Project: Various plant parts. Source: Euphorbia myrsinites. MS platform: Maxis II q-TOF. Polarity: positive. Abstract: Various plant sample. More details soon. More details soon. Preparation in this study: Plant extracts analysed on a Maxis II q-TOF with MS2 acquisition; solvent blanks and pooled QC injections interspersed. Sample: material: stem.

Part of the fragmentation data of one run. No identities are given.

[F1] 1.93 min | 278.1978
strong (>30%): 91.0541 105.0693 117.0683 233.1339
medium (5-30%): 129.0699 155.0846 155.1146 178.0796 191.0804 192.0874 205.1057 207.1155 218.1215 234.1405
weak (<5%): 118.0718 141.0654 149.0238 180.0866

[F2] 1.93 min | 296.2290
strong (>30%): 107.0504 149.0607 167.0719
medium (5-30%): 150.0650 168.0759 223.1340
weak (<5%): 108.0536

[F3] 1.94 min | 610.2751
strong (>30%): 124.0403 235.1506 263.1451 265.1603 293.1556
medium (5-30%): 173.0974 223.1494 247.1520 251.1452 264.1497 275.1439 281.1530 283.1705 294.1584 311.1650 353.1747 416.1844 610.2672

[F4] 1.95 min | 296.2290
strong (>30%): 107.0487 149.0607 167.0719
medium (5-30%): 150.0624 168.0757 223.1374 296.2247
weak (<5%): 108.0526

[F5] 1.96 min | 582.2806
strong (>30%): 124.0400 145.0662 253.1251 271.1351 311.1653 399.2161
medium (5-30%): 133.0663 135.0810 165.0924 175.1142 211.1128 223.1157 225.1286 241.1230 253.1594 283.1720 293.1560 329.1737

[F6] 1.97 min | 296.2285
strong (>30%): 107.0498 149.0620 167.0713
medium (5-30%): 150.0613 168.0744 223.1336
weak (<5%): 219.1763

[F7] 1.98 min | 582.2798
strong (>30%): 124.0398 145.0658 253.1239 271.1350 311.1645 399.2162
medium (5-30%): 135.0820 165.0919 175.1131 211.1123 223.1142 225.1293 241.1255 253.1607 265.1609 283.1697 293.1563 329.1763

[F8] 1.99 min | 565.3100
strong (>30%): 105.0340 133.0654 175.1136 211.1129 213.1283 223.1146 225.1263 241.1240 253.1234 271.1337 279.1770 283.1728 311.1660 399.2166
medium (5-30%): 195.1182 301.1819 329.1757 389.2343

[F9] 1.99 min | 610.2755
strong (>30%): 124.0403 235.1508 251.1441 263.1457 265.1603 293.1555
medium (5-30%): 173.0977 221.1349 223.1492 247.1479 249.1631 266.1632 275.1443 281.1542 283.1703 294.1579 295.1725 311.1664

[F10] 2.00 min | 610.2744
strong (>30%): 124.0399 235.1506 263.1456 265.1606 293.1561
medium (5-30%): 173.0982 221.1360 223.1484 247.1505 251.1450 266.1634 283.1696 294.1570 295.1706 311.1638 353.1779 367.1911 416.1845

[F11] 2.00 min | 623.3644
strong (>30%): 173.0997 221.1335 251.1407 261.1391 263.1452 265.1617 279.1416 281.1528 293.1554 295.1339 295.1656 297.1551 309.1490 311.1646 325.1440 327.1583 397.1970 413.1976

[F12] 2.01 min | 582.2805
strong (>30%): 124.0402 145.0661 253.1242 271.1341 311.1647 399.2177
medium (5-30%): 105.0336 135.0808 165.0922 175.1140 211.1130 223.1144 241.1239 253.1602 265.1597 283.1709 293.1543 329.1760
